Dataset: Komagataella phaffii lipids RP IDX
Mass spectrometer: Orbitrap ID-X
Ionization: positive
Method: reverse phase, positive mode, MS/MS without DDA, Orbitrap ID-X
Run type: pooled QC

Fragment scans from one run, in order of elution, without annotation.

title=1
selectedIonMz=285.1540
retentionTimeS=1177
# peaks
285.156 = 19
272.116 = 9
243.107 = 100
241.092 = 13
201.060 = 96
159.013 = 78
158.965 = 10
116.966 = 20
90.977 = 12
80.948 = 44
END

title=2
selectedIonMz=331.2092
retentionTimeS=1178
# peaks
331.210 = 100
202.078 = 1
147.109 = 6
147.097 = 6
133.112 = 5
98.984 = 9
96.066 = 4
END

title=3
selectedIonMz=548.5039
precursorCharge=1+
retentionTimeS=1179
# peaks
503.745 = 8
475.417 = 95
445.092 = 8
419.353 = 100
202.078 = 2
159.865 = 9
149.059 = 11
110.981 = 7
96.073 = 7
END

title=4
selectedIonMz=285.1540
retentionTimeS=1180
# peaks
285.154 = 20
243.107 = 100
241.092 = 18
201.060 = 71
159.013 = 63
116.966 = 16
113.086 = 7
90.977 = 10
80.947 = 38
78.881 = 7
END

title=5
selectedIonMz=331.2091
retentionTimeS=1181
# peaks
331.210 = 100
316.663 = 5
293.180 = 6
202.078 = 2
147.107 = 9
98.984 = 11
75.099 = 4
END

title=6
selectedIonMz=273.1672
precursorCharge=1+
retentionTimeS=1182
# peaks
273.168 = 100
202.078 = 4
176.447 = 12
173.434 = 41
127.818 = 14
118.262 = 12
103.016 = 12
98.749 = 14
87.660 = 12
70.258 = 15
END

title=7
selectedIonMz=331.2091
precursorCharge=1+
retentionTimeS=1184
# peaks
331.210 = 100
202.078 = 1
201.952 = 8
147.111 = 8
147.098 = 7
98.984 = 8
79.028 = 4
END

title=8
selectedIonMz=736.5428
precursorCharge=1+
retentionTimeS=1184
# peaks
713.888 = 21
296.575 = 19
173.440 = 100
136.211 = 15
120.712 = 13
117.568 = 13
114.794 = 11
113.832 = 11
107.679 = 14
92.784 = 13
END

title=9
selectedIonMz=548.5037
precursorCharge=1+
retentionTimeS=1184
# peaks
475.416 = 87
430.695 = 14
419.354 = 100
350.284 = 11
283.084 = 10
208.982 = 10
167.071 = 22
161.848 = 10
149.060 = 11
147.102 = 10
END

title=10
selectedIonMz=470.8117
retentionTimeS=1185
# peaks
426.798 = 100
424.919 = 69
381.801 = 97
363.790 = 61
286.039 = 74
172.115 = 91
147.106 = 56
147.092 = 70
103.052 = 57
80.947 = 85
END

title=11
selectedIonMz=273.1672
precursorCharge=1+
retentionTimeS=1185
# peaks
273.167 = 100
218.647 = 13
202.078 = 3
173.446 = 24
173.430 = 23
160.693 = 12
141.411 = 11
END

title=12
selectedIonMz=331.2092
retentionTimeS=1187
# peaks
331.210 = 100
291.251 = 5
263.903 = 4
233.908 = 5
202.078 = 1
147.099 = 6
98.984 = 9
END

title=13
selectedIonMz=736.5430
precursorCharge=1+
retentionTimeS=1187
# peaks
706.855 = 98
647.561 = 100
441.823 = 98
202.078 = 31
95.897 = 63
END

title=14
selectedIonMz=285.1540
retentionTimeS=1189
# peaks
285.155 = 18
255.133 = 6
243.107 = 100
241.091 = 13
201.060 = 88
159.013 = 62
158.964 = 10
116.966 = 14
90.976 = 10
80.947 = 34
END

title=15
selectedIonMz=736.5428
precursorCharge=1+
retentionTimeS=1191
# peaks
562.860 = 97
533.455 = 100
421.223 = 99
319.924 = 93
202.185 = 85
202.078 = 26
END

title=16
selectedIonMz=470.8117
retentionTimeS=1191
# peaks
426.796 = 59
363.791 = 57
338.801 = 66
202.078 = 10
172.115 = 100
147.111 = 36
147.098 = 49
119.056 = 33
80.948 = 52
END

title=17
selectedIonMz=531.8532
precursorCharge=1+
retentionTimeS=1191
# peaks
489.810 = 78
472.800 = 100
433.158 = 68
318.378 = 74
318.321 = 62
314.691 = 73
209.996 = 70
202.078 = 21
147.102 = 71
END

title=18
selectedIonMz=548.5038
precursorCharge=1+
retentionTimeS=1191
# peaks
475.415 = 100
419.353 = 94
379.348 = 10
378.410 = 8
273.787 = 9
167.071 = 13
160.912 = 9
149.060 = 9
133.079 = 8
80.080 = 9
END

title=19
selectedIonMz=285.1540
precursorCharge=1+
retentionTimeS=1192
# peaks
285.154 = 15
243.107 = 100
241.091 = 20
201.060 = 90
159.013 = 61
158.965 = 9
147.101 = 13
116.966 = 11
90.976 = 13
80.947 = 48
END

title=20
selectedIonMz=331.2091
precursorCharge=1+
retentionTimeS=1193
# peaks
331.210 = 100
298.853 = 4
202.078 = 1
147.105 = 5
98.984 = 7
95.988 = 4
76.956 = 4
END

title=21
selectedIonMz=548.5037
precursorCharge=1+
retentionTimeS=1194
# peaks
475.417 = 100
432.694 = 9
419.353 = 96
314.778 = 9
306.860 = 8
218.818 = 8
202.078 = 2
167.070 = 16
87.038 = 9
END

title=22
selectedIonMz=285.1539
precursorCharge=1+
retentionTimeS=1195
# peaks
285.155 = 19
243.107 = 100
241.092 = 19
201.060 = 86
159.013 = 73
147.102 = 11
116.966 = 13
90.976 = 13
87.879 = 9
80.947 = 46
END

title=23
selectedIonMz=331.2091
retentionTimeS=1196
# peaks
331.210 = 100
202.078 = 1
147.116 = 7
147.103 = 7
98.984 = 7
60.964 = 5
END

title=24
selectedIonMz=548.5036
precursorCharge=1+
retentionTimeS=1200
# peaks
475.416 = 88
419.353 = 100
202.078 = 2
167.071 = 18
149.060 = 10
END

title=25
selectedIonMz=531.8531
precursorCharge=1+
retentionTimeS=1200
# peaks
519.413 = 56
490.808 = 77
472.798 = 56
401.247 = 59
202.078 = 18
147.107 = 69
147.094 = 100
END

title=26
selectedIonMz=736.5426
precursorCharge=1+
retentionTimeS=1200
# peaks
633.399 = 100
393.868 = 99
337.862 = 88
213.003 = 81
202.078 = 26
175.163 = 73
147.089 = 76
END

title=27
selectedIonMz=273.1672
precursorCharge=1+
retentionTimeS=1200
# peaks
273.167 = 100
260.276 = 14
202.078 = 4
173.436 = 30
84.659 = 13
END

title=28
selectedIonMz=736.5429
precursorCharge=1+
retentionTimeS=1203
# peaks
398.907 = 82
202.078 = 22
147.113 = 89
147.100 = 100
100.921 = 51
END

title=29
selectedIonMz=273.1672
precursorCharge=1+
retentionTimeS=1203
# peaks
273.167 = 100
245.143 = 11
234.189 = 10
202.078 = 3
185.935 = 10
147.095 = 12
END

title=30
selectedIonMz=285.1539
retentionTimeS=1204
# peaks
285.154 = 18
243.107 = 100
241.092 = 12
227.252 = 7
201.060 = 79
159.013 = 56
158.964 = 8
116.966 = 12
90.976 = 11
80.947 = 52
END

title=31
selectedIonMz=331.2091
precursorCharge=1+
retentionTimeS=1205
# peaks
331.210 = 100
202.078 = 1
147.117 = 5
147.103 = 5
109.969 = 6
98.984 = 7
60.070 = 5
END

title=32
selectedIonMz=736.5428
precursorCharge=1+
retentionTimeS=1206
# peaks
570.184 = 100
202.078 = 30
146.848 = 85
103.993 = 61
END

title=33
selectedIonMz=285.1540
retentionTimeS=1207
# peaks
285.153 = 11
243.107 = 100
241.092 = 17
201.060 = 88
159.013 = 66
158.963 = 8
147.109 = 13
147.097 = 10
116.966 = 11
80.948 = 42
END

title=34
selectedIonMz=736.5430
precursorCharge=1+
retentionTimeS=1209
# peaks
357.336 = 92
225.912 = 100
202.078 = 29
103.925 = 59
END

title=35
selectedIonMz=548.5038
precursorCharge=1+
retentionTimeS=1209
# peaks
475.416 = 100
439.341 = 9
419.353 = 96
202.078 = 3
167.071 = 20
162.195 = 10
149.060 = 14
113.868 = 10
102.921 = 8
END

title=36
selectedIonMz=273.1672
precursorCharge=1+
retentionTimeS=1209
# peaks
273.167 = 100
202.078 = 4
159.811 = 15
147.106 = 12
60.980 = 14
END

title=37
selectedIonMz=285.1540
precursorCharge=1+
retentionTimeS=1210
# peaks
241.091 = 16
215.087 = 6
199.044 = 30
197.029 = 16
159.014 = 21
156.997 = 25
142.982 = 10
116.966 = 100
80.948 = 35
END

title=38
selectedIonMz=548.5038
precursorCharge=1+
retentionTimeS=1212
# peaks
475.416 = 80
419.353 = 100
265.012 = 7
202.078 = 2
167.070 = 13
149.059 = 9
147.104 = 10
147.090 = 7
83.963 = 6
END

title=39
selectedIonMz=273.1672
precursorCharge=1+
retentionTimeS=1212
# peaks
273.168 = 100
202.078 = 3
173.441 = 66
147.104 = 11
END

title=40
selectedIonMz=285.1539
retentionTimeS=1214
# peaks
285.154 = 14
243.107 = 100
241.092 = 16
201.060 = 87
159.013 = 75
147.117 = 7
147.104 = 8
116.966 = 18
90.976 = 14
80.947 = 47
END

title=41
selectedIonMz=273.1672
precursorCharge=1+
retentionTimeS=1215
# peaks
273.167 = 100
210.643 = 11
202.078 = 3
199.379 = 11
173.445 = 16
122.696 = 11
67.145 = 11
END

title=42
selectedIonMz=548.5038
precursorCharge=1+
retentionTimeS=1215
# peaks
475.416 = 76
419.354 = 100
202.078 = 3
167.070 = 22
147.113 = 10
147.100 = 15
END

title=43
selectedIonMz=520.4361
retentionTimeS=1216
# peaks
202.078 = 3
90.988 = 9
80.948 = 14
74.096 = 100
END

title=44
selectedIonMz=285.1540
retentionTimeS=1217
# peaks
285.154 = 23
248.130 = 9
243.107 = 100
241.092 = 14
201.060 = 86
159.013 = 68
158.963 = 10
116.966 = 18
90.976 = 17
80.948 = 49
END

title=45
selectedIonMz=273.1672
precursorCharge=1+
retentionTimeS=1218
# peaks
273.167 = 100
224.081 = 10
202.078 = 3
129.143 = 10
112.132 = 11
86.928 = 11
END

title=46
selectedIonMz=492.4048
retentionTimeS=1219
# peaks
258.817 = 20
256.821 = 15
202.078 = 3
74.096 = 100
END

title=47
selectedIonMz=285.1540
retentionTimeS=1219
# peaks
285.155 = 12
243.107 = 100
241.092 = 15
201.060 = 93
159.013 = 67
158.964 = 10
147.116 = 10
147.102 = 12
116.966 = 24
80.947 = 47
END

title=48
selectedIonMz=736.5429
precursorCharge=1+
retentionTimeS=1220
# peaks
736.546 = 100
659.270 = 10
480.013 = 8
202.078 = 2
147.118 = 6
END

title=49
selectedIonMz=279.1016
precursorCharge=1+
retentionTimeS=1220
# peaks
223.075 = 100
202.078 = 5
195.081 = 95
167.085 = 80
149.023 = 44
74.061 = 15
END

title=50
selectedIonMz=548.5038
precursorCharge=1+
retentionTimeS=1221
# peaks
475.416 = 77
432.693 = 8
419.353 = 100
345.933 = 9
191.876 = 8
167.070 = 15
149.060 = 9
147.112 = 9
147.099 = 9
90.117 = 7
END

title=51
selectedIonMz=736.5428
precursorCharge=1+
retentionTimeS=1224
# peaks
711.848 = 100
591.863 = 100
417.315 = 94
390.755 = 84
225.237 = 84
202.078 = 25
173.793 = 81
147.110 = 76
147.098 = 79
END

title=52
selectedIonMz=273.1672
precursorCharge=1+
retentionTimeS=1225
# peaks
273.168 = 100
202.078 = 5
74.921 = 12
65.045 = 18
END

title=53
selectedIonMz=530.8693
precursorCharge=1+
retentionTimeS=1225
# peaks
474.868 = 59
471.801 = 68
249.814 = 63
202.078 = 19
200.108 = 54
170.147 = 54
147.111 = 100
147.098 = 77
END

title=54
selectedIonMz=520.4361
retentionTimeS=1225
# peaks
202.078 = 3
153.006 = 9
89.997 = 10
74.096 = 100
END

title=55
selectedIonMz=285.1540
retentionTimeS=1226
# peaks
285.156 = 14
243.107 = 100
241.091 = 11
216.923 = 11
201.060 = 73
159.013 = 62
158.964 = 8
116.966 = 15
90.976 = 14
80.948 = 45
END

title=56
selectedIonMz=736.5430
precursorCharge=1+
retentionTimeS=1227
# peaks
335.223 = 77
202.078 = 20
154.896 = 71
147.113 = 100
143.896 = 60
118.011 = 54
END

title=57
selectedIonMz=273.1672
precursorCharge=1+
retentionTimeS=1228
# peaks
273.168 = 100
212.118 = 10
202.078 = 3
81.891 = 9
END

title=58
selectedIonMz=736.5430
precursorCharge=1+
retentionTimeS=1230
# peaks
410.264 = 68
202.078 = 15
166.174 = 60
147.111 = 59
147.098 = 100
117.864 = 41
END

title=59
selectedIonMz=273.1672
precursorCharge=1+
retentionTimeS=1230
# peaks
273.168 = 100
202.078 = 5
147.114 = 16
147.100 = 16
END

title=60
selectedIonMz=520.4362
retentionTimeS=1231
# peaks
202.078 = 3
182.541 = 9
173.446 = 39
173.428 = 20
84.622 = 9
74.096 = 100
END

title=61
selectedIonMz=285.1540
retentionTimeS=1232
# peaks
285.155 = 20
243.107 = 94
241.094 = 19
201.060 = 100
159.013 = 77
147.109 = 17
147.096 = 13
116.966 = 21
90.976 = 15
80.947 = 57
END

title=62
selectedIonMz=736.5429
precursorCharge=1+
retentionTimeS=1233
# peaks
357.980 = 98
339.349 = 100
296.280 = 98
202.078 = 29
194.952 = 87
95.931 = 51
92.127 = 50
END

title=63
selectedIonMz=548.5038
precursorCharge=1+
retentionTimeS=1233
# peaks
475.416 = 86
419.353 = 100
232.073 = 9
223.836 = 7
202.078 = 3
167.071 = 13
147.104 = 14
138.083 = 8
END

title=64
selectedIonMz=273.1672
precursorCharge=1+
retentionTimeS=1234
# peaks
273.168 = 100
241.297 = 9
202.078 = 2
147.105 = 10
94.969 = 8
END

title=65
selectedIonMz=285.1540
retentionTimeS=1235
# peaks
285.155 = 16
243.107 = 100
241.091 = 15
201.060 = 90
159.013 = 65
147.106 = 13
116.966 = 15
102.882 = 8
90.976 = 11
80.948 = 51
END

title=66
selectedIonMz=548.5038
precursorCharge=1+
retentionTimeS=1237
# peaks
540.385 = 8
475.416 = 81
419.353 = 100
202.078 = 3
167.071 = 12
107.066 = 9
98.003 = 8
END

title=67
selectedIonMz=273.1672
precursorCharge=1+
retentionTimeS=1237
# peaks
273.167 = 100
258.294 = 11
219.153 = 10
202.078 = 4
72.939 = 12
END

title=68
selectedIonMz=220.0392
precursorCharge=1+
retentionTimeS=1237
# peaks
202.078 = 8
147.111 = 82
147.097 = 65
136.953 = 100
135.945 = 89
END

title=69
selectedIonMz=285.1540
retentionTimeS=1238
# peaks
285.155 = 17
243.107 = 100
241.092 = 19
201.060 = 85
159.013 = 68
158.965 = 12
147.099 = 12
116.966 = 17
90.976 = 14
80.948 = 44
END

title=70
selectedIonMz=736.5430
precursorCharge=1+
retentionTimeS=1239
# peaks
490.491 = 89
308.306 = 84
273.845 = 100
232.024 = 93
202.078 = 25
136.170 = 71
END

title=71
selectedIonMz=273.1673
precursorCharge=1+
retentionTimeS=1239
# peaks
273.167 = 100
202.078 = 3
173.453 = 14
173.438 = 58
89.011 = 11
57.325 = 12
END

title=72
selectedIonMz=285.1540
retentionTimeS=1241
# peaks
285.154 = 15
243.107 = 100
241.090 = 18
202.110 = 9
201.060 = 96
159.013 = 67
158.963 = 8
116.966 = 15
90.976 = 12
80.947 = 62
END

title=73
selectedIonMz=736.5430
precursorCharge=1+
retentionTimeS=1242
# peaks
382.778 = 100
202.078 = 26
147.116 = 75
147.102 = 84
116.945 = 55
END

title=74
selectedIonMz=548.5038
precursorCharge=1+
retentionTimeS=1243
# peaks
475.416 = 92
451.688 = 9
419.353 = 100
345.008 = 9
244.738 = 9
202.078 = 3
167.069 = 12
149.060 = 11
95.006 = 8
END

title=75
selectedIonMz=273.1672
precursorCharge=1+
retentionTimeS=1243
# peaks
273.168 = 100
202.078 = 3
177.149 = 13
87.870 = 11
END

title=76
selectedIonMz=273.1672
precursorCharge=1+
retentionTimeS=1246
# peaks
273.167 = 100
228.935 = 9
202.078 = 2
197.075 = 9
147.109 = 12
END

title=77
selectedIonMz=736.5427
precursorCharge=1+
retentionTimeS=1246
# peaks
593.133 = 100
224.865 = 80
211.026 = 97
202.078 = 26
145.010 = 72
110.853 = 62
END

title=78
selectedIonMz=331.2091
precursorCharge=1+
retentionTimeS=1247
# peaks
331.210 = 100
328.241 = 4
298.726 = 4
202.078 = 1
147.095 = 4
143.121 = 4
119.137 = 4
98.984 = 5
74.096 = 7
END

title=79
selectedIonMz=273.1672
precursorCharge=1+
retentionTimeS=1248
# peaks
273.167 = 100
202.078 = 4
173.446 = 54
173.428 = 20
139.112 = 12
135.687 = 12
93.502 = 10
87.199 = 13
END

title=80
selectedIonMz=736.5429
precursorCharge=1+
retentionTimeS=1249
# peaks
442.886 = 100
202.078 = 27
194.134 = 88
170.930 = 83
162.827 = 79
162.202 = 85
110.081 = 54
END

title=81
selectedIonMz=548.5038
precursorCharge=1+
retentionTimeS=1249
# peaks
475.417 = 96
472.963 = 10
419.354 = 100
352.681 = 9
202.078 = 3
167.103 = 9
167.071 = 16
149.060 = 9
127.172 = 10
END

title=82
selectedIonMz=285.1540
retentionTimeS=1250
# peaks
285.154 = 18
243.107 = 100
241.092 = 14
214.000 = 7
201.060 = 74
159.013 = 47
158.963 = 13
116.966 = 13
90.977 = 9
80.947 = 38
END

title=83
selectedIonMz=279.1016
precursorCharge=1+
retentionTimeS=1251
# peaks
233.182 = 18
223.075 = 82
219.058 = 17
202.078 = 5
195.080 = 100
167.085 = 75
149.023 = 34
61.030 = 14
END

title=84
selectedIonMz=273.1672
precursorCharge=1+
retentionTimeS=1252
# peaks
273.167 = 100
202.078 = 3
181.853 = 10
147.110 = 12
147.099 = 16
END

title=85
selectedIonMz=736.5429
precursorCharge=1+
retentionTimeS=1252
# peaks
202.078 = 28
187.784 = 89
169.917 = 87
147.095 = 100
115.997 = 66
114.857 = 78
END

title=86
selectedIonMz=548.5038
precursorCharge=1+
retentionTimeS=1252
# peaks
524.384 = 9
475.416 = 87
419.353 = 100
382.336 = 9
332.083 = 9
312.226 = 10
202.078 = 2
171.096 = 8
167.071 = 18
149.060 = 10
END

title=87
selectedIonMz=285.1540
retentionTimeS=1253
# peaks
285.156 = 18
243.107 = 100
241.091 = 17
201.060 = 87
159.013 = 66
158.964 = 9
147.095 = 10
116.966 = 18
90.976 = 13
80.947 = 53
END

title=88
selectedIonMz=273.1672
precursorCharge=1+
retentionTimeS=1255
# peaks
273.168 = 100
202.078 = 3
147.108 = 14
106.980 = 11
103.131 = 11
END

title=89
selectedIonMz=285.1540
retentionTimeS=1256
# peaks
285.154 = 26
243.107 = 100
241.092 = 19
202.078 = 3
201.060 = 96
159.013 = 65
158.963 = 10
90.976 = 26
80.947 = 68
END

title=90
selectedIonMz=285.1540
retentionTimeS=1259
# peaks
285.155 = 11
243.107 = 100
241.092 = 14
203.229 = 7
201.060 = 78
159.013 = 65
147.103 = 9
116.966 = 21
90.976 = 11
80.947 = 43
END

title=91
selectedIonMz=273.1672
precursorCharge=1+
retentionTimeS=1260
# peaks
273.168 = 100
210.850 = 12
202.078 = 4
147.115 = 11
76.933 = 10
END

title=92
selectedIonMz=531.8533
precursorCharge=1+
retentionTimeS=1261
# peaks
520.466 = 73
490.809 = 97
489.814 = 77
472.796 = 82
471.798 = 67
286.924 = 72
202.078 = 21
161.096 = 60
147.109 = 95
147.097 = 100
END

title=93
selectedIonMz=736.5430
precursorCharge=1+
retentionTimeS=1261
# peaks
530.751 = 88
439.313 = 100
266.969 = 98
266.743 = 84
262.947 = 92
202.078 = 26
174.016 = 91
159.843 = 77
116.002 = 58
89.017 = 48
END

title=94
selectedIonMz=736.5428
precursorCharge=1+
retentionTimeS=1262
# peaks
736.546 = 100
527.747 = 9
473.818 = 10
411.374 = 8
300.284 = 8
205.222 = 8
202.078 = 2
168.155 = 7
104.947 = 5
END

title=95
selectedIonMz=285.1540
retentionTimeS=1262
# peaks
285.154 = 16
243.107 = 100
241.091 = 17
201.060 = 75
159.013 = 62
116.966 = 14
108.001 = 7
105.115 = 7
90.977 = 9
80.948 = 44
END

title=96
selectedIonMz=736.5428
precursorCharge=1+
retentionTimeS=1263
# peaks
334.965 = 62
202.078 = 19
147.101 = 100
97.089 = 32
END

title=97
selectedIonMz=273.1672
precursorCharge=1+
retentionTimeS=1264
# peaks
273.167 = 100
202.078 = 3
173.443 = 56
151.395 = 11
125.289 = 11
97.346 = 11
END

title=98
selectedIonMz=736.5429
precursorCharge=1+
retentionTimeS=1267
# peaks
464.755 = 79
405.876 = 73
202.078 = 24
147.104 = 100
117.891 = 55
110.060 = 43
END

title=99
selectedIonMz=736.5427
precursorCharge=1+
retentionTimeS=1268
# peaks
736.543 = 100
316.676 = 10
223.226 = 7
202.078 = 2
104.905 = 5
END

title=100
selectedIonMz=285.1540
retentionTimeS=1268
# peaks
285.155 = 20
243.107 = 100
241.092 = 20
201.060 = 89
159.013 = 74
158.964 = 10
147.108 = 11
116.966 = 13
90.977 = 17
80.948 = 60
END

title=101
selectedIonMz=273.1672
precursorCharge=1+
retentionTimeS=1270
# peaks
273.168 = 100
202.078 = 2
147.107 = 13
93.102 = 10
60.063 = 8
END

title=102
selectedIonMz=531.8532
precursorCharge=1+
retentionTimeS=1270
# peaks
433.677 = 100
428.253 = 82
426.235 = 82
202.078 = 33
139.900 = 96
79.089 = 87
END

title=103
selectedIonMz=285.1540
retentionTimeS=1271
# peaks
285.156 = 13
243.107 = 100
241.092 = 19
212.150 = 8
201.060 = 72
159.013 = 55
158.963 = 9
116.966 = 15
90.976 = 11
80.948 = 54
END

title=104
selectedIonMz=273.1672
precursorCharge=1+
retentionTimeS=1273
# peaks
273.167 = 100
202.078 = 2
147.109 = 13
147.096 = 13
96.868 = 8
67.088 = 9
END

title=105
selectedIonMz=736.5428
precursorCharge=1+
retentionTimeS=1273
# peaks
267.792 = 100
202.078 = 32
166.972 = 72
147.130 = 74
147.111 = 97
END

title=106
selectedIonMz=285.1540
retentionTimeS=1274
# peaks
285.156 = 16
274.970 = 8
243.107 = 100
241.092 = 13
201.060 = 79
159.013 = 75
147.099 = 11
116.966 = 11
90.977 = 13
80.947 = 39
END

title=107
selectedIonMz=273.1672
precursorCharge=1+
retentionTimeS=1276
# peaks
273.168 = 100
202.078 = 2
196.842 = 9
173.442 = 16
74.658 = 8
END

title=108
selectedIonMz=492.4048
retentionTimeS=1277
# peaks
202.078 = 3
133.079 = 11
121.936 = 10
74.096 = 100
END

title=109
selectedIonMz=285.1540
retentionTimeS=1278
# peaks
285.155 = 21
243.107 = 100
241.092 = 19
201.060 = 91
159.013 = 76
158.965 = 9
157.998 = 8
116.966 = 18
90.976 = 20
80.947 = 50
END

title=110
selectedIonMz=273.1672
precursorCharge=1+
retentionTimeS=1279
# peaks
273.168 = 100
206.760 = 12
202.078 = 3
153.804 = 10
147.116 = 11
147.104 = 23
147.091 = 12
END

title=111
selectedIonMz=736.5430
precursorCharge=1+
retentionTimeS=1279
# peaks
394.363 = 78
202.078 = 19
147.102 = 100
132.073 = 69
END

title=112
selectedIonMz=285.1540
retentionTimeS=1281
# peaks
285.155 = 14
254.778 = 9
243.107 = 100
241.092 = 14
201.060 = 87
159.013 = 76
158.964 = 9
147.107 = 11
90.976 = 18
80.947 = 54
END

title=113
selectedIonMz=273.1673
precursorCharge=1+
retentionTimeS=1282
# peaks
273.167 = 100
202.078 = 2
147.110 = 12
147.098 = 17
116.945 = 10
END

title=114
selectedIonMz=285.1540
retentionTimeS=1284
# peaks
285.153 = 20
243.108 = 100
241.092 = 13
201.060 = 76
159.013 = 58
148.935 = 9
147.107 = 13
116.966 = 20
90.976 = 14
80.948 = 70
END

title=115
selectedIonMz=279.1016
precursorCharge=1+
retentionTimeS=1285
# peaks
233.059 = 22
223.075 = 63
219.055 = 16
202.078 = 4
195.080 = 100
179.086 = 14
167.085 = 86
166.032 = 15
149.023 = 30
END

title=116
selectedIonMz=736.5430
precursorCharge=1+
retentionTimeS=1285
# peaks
508.034 = 95
345.940 = 100
202.078 = 26
147.096 = 99
END

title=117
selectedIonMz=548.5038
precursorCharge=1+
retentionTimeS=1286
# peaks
475.416 = 90
432.697 = 9
419.353 = 100
216.925 = 14
202.078 = 3
167.071 = 14
END

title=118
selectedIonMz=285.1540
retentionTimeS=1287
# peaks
285.154 = 21
243.107 = 100
241.093 = 13
216.923 = 11
201.060 = 92
159.013 = 56
158.964 = 16
147.093 = 11
116.966 = 12
80.948 = 45
END
